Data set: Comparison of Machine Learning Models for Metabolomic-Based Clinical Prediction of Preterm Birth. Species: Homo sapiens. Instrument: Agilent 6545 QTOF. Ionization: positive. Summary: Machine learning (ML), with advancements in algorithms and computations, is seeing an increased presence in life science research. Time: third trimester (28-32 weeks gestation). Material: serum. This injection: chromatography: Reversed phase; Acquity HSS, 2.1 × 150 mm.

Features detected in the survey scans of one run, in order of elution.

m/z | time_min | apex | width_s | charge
267.155 | 8.93 | 1.3e3 | 4 | -
251.197 | 8.93 | 1.1e3 | 5 | -
363.213 | 8.93 | 9.8e2 | 4 | -
285.106 | 8.93 | 3.8e3 | 3 | 1
333.202 | 8.93 | 2.1e3 | 4 | 1
361.196 | 8.93 | 1.2e3 | 11 | 1
311.182 | 8.94 | 4.3e3 | 4 | 1
369.127 | 8.94 | 1.9e3 | 2 | 1
380.254 | 8.94 | 1.5e3 | 7 | -
247.129 | 8.94 | 8.9e2 | 4 | -
607.401 | 8.94 | 4.5e3 | 10 | -
569.327 | 8.94 | 3.8e3 | 3 | 1
125.986 | 8.94 | 2.8e3 | 130 | -
289.137 | 8.94 | 2.4e3 | 3 | -
238.110 | 8.94 | 2.0e3 | 3 | -
90.976 | 8.94 | 1.8e3 | 3 | -
197.085 | 8.94 | 1.7e3 | 4 | -
519.252 | 8.94 | 9.8e2 | 4 | -
285.146 | 8.94 | 9.0e2 | 4 | -
283.151 | 8.94 | 8.0e2 | 5 | -
347.144 | 8.94 | 7.4e2 | 4 | -
220.934 | 8.94 | 7.2e2 | 3 | -
411.205 | 8.95 | 5.5e3 | 3 | 1
226.951 | 8.95 | 3.9e3 | 2 | -
299.080 | 8.95 | 2.3e3 | 5 | 1
271.086 | 8.95 | 1.8e3 | 4 | 1
244.128 | 8.95 | 1.6e3 | 4 | -
353.132 | 8.95 | 1.6e3 | 3 | -
341.157 | 8.95 | 1.4e3 | 6 | -
107.967 | 8.95 | 1.3e3 | 5 | -
203.102 | 8.95 | 1.2e3 | 3 | -
243.090 | 8.95 | 1.1e3 | 3 | -
347.218 | 8.95 | 1.0e3 | 8 | -
288.921 | 8.95 | 8.0e2 | 2 | -
333.059 | 8.95 | 7.1e2 | 2 | -
331.150 | 8.96 | 3.6e3 | 3 | 1
447.272 | 8.96 | 1.1e3 | 25 | -
284.116 | 8.96 | 8.6e2 | 4 | -
303.119 | 8.96 | 7.6e2 | 4 | -
396.240 | 8.96 | 7.5e2 | 4 | -
301.175 | 8.96 | 7.0e2 | 18 | -
357.202 | 8.96 | 1.0e3 | 5 | -
425.249 | 8.97 | 2.2e3 | 4 | -
327.192 | 8.97 | 2.1e3 | 6 | 1
278.208 | 8.97 | 1.5e3 | 7 | -
465.207 | 8.97 | 1.1e3 | 6 | -
447.195 | 8.97 | 1.0e3 | 3 | -
341.132 | 8.97 | 9.1e2 | 3 | -
273.143 | 8.97 | 8.2e2 | 4 | -
319.150 | 8.97 | 2.2e3 | 3 | 1
405.223 | 8.97 | 1.3e3 | 5 | 1
353.191 | 8.97 | 8.2e2 | 6 | -
257.152 | 8.97 | 6.8e2 | 4 | -
209.190 | 8.98 | 4.3e3 | 4 | 1
235.166 | 8.98 | 4.2e3 | 5 | -
191.179 | 8.98 | 1.9e3 | 4 | -
465.243 | 8.98 | 8.2e2 | 3 | -
623.340 | 8.98 | 7.8e2 | 3 | -
505.179 | 8.98 | 6.8e2 | 3 | -
144.584 | 8.98 | 6.8e2 | 3 | -
645.322 | 8.98 | 1.1e3 | 4 | 1
540.304 | 8.98 | 8.9e2 | 3 | 1
249.182 | 8.98 | 8.3e2 | 6 | -
518.322 | 8.99 | 2.0e3 | 3 | -
520.321 | 8.99 | 1.0e3 | 14 | 2
278.638 | 8.99 | 7.5e2 | 3 | -
135.116 | 8.99 | 7.2e2 | 5 | -
183.080 | 8.99 | 1.1e3 | 3 | -
227.082 | 9.00 | 1.8e3 | 4 | 2
564.377 | 9.00 | 1.5e3 | 11 | -
281.137 | 9.00 | 8.1e2 | 5 | -
234.148 | 9.01 | 3.2e3 | 4 | -
119.085 | 9.01 | 1.8e3 | 4 | -
285.203 | 9.01 | 1.4e3 | 5 | -
247.595 | 9.01 | 8.6e2 | 4 | -
253.631 | 9.02 | 4.7e3 | 5 | 2
498.307 | 9.02 | 1.4e3 | 12 | -
805.411 | 9.04 | 4.0e3 | 3 | 1
393.222 | 9.04 | 2.7e3 | 5 | 1
379.171 | 9.04 | 2.7e3 | 4 | 1
498.809 | 9.04 | 7.9e2 | 10 | -
558.419 | 9.04 | 7.3e2 | 10 | -
369.225 | 9.04 | 2.3e3 | 4 | 1
310.234 | 9.04 | 1.3e3 | 4 | -
311.160 | 9.04 | 1.0e3 | 5 | -
600.374 | 9.04 | 7.0e2 | 11 | -
239.162 | 9.06 | 1.5e3 | 4 | -
287.161 | 9.06 | 1.1e3 | 6 | -
476.796 | 9.06 | 1.0e3 | 11 | -
224.603 | 9.06 | 7.3e2 | 4 | -
331.150 | 9.07 | 3.7e3 | 3 | 1
212.200 | 9.07 | 2.2e3 | 4 | 1
389.228 | 9.07 | 2.0e3 | 5 | -
542.331 | 9.07 | 8.0e2 | 15 | -
224.143 | 9.08 | 3.9e3 | 4 | 1
247.166 | 9.08 | 3.0e3 | 5 | -
476.293 | 9.08 | 2.1e3 | 13 | -
314.172 | 9.08 | 7.6e2 | 4 | -
557.202 | 9.08 | 7.2e2 | 3 | -
121.089 | 9.09 | 3.3e3 | 5 | -
122.096 | 9.09 | 3.2e3 | 6 | -
198.185 | 9.09 | 1.7e3 | 4 | -
343.186 | 9.09 | 1.1e3 | 28 | -
134.096 | 9.09 | 1.0e3 | 5 | -
335.218 | 9.10 | 8.6e2 | 15 | -
220.167 | 9.10 | 9.1e2 | 4 | -
269.078 | 9.11 | 1.9e3 | 4 | -
279.192 | 9.11 | 1.8e3 | 8 | 1
520.351 | 9.11 | 1.8e3 | 10 | -
409.181 | 9.11 | 1.0e3 | 8 | -
219.137 | 9.11 | 8.9e2 | 5 | -
269.171 | 9.11 | 7.0e2 | 4 | -
241.119 | 9.11 | 6.7e2 | 4 | -
238.170 | 9.12 | 2.9e3 | 6 | -
335.181 | 9.12 | 9.5e2 | 5 | -
514.393 | 9.12 | 8.3e2 | 10 | -
454.282 | 9.13 | 2.3e3 | 14 | -
329.171 | 9.13 | 1.3e3 | 5 | -
274.179 | 9.13 | 1.2e3 | 4 | -
307.223 | 9.14 | 2.2e3 | 7 | 1
454.783 | 9.15 | 1.1e3 | 14 | 2
255.156 | 9.15 | 7.7e2 | 5 | -
494.322 | 9.15 | 3.4e3 | 4 | 1
344.314 | 9.15 | 1.4e3 | 5 | 1
266.639 | 9.15 | 9.8e2 | 5 | 2
516.304 | 9.15 | 9.7e2 | 4 | -
497.270 | 9.15 | 9.6e2 | 3 | -
278.638 | 9.16 | 3.0e3 | 4 | 2
540.304 | 9.17 | 4.6e3 | 4 | 1
303.192 | 9.17 | 3.3e3 | 4 | 1
425.213 | 9.17 | 7.9e2 | 5 | -
329.207 | 9.18 | 3.8e3 | 8 | 1
432.268 | 9.18 | 3.0e3 | 13 | 2
429.790 | 9.18 | 7.3e2 | 12 | -
335.158 | 9.19 | 3.1e3 | 4 | 1
275.161 | 9.19 | 1.6e3 | 5 | -
259.166 | 9.19 | 9.2e2 | 10 | -
261.145 | 9.19 | 1.1e3 | 5 | -
542.322 | 9.20 | 4.8e3 | 4 | 1
290.638 | 9.20 | 1.2e3 | 4 | -
327.212 | 9.20 | 1.0e3 | 5 | -
540.246 | 9.21 | 1.4e3 | 3 | 1
564.304 | 9.21 | 1.4e3 | 4 | 1
495.189 | 9.22 | 1.7e3 | 4 | 1
512.216 | 9.22 | 1.1e3 | 3 | -
341.171 | 9.22 | 1.0e3 | 11 | -
347.145 | 9.22 | 7.3e2 | 4 | -
387.212 | 9.22 | 1.5e3 | 5 | 1
365.171 | 9.22 | 1.3e3 | 5 | -
332.278 | 9.22 | 9.3e2 | 4 | -
445.278 | 9.23 | 5.2e3 | 3 | 1
389.228 | 9.23 | 3.4e3 | 4 | 1
319.187 | 9.23 | 2.3e3 | 5 | 1
427.267 | 9.23 | 2.1e3 | 4 | 1
483.225 | 9.23 | 1.6e3 | 4 | -
191.179 | 9.23 | 1.2e3 | 4 | -
489.241 | 9.23 | 1.2e3 | 4 | 1
462.304 | 9.23 | 1.1e3 | 4 | 1
301.173 | 9.23 | 7.4e2 | 11 | -
242.116 | 9.23 | 4.6e3 | 4 | 2
410.255 | 9.23 | 2.9e3 | 13 | 2
593.367 | 9.23 | 1.0e3 | 12 | -
246.148 | 9.23 | 8.3e2 | 4 | -
361.233 | 9.23 | 6.7e2 | 18 | -
235.167 | 9.24 | 4.8e3 | 5 | -
293.208 | 9.24 | 1.9e3 | 4 | 1
315.192 | 9.24 | 1.4e3 | 4 | 1
797.521 | 9.24 | 9.6e2 | 12 | -
249.145 | 9.24 | 9.4e2 | 5 | -
337.197 | 9.25 | 6.7e2 | 8 | -
385.196 | 9.25 | 8.5e2 | 6 | -
511.286 | 9.26 | 1.6e3 | 7 | 1
251.161 | 9.26 | 1.1e3 | 6 | -
397.254 | 9.26 | 1.2e3 | 4 | -
439.228 | 9.27 | 1.8e3 | 4 | 1
519.347 | 9.27 | 1.5e3 | 3 | -
519.327 | 9.27 | 1.1e3 | 3 | -
272.257 | 9.27 | 1.1e3 | 5 | -
571.354 | 9.28 | 1.3e3 | 12 | 1
452.275 | 9.28 | 7.7e2 | 4 | -
208.167 | 9.28 | 7.0e2 | 4 | -
244.227 | 9.28 | 6.8e2 | 5 | -
186.185 | 9.28 | 4.9e3 | 4 | 1
227.200 | 9.28 | 4.4e3 | 4 | 1
753.495 | 9.28 | 2.3e3 | 11 | -
407.777 | 9.28 | 7.3e2 | 11 | -
291.155 | 9.28 | 7.0e2 | 4 | -
265.178 | 9.29 | 1.0e3 | 5 | -
310.200 | 9.29 | 3.1e3 | 3 | -
541.348 | 9.29 | 8.2e2 | 3 | -
388.242 | 9.30 | 2.8e3 | 12 | 2
402.356 | 9.30 | 9.5e2 | 4 | -
381.260 | 9.30 | 4.7e3 | 5 | 1
305.207 | 9.30 | 2.3e3 | 5 | 1
379.171 | 9.31 | 1.6e3 | 6 | 1
277.140 | 9.31 | 1.0e3 | 4 | -
200.200 | 9.31 | 8.0e2 | 4 | -
199.169 | 9.31 | 6.9e2 | 4 | -
754.498 | 9.31 | 7.1e2 | 12 | -
325.197 | 9.32 | 1.7e3 | 4 | -
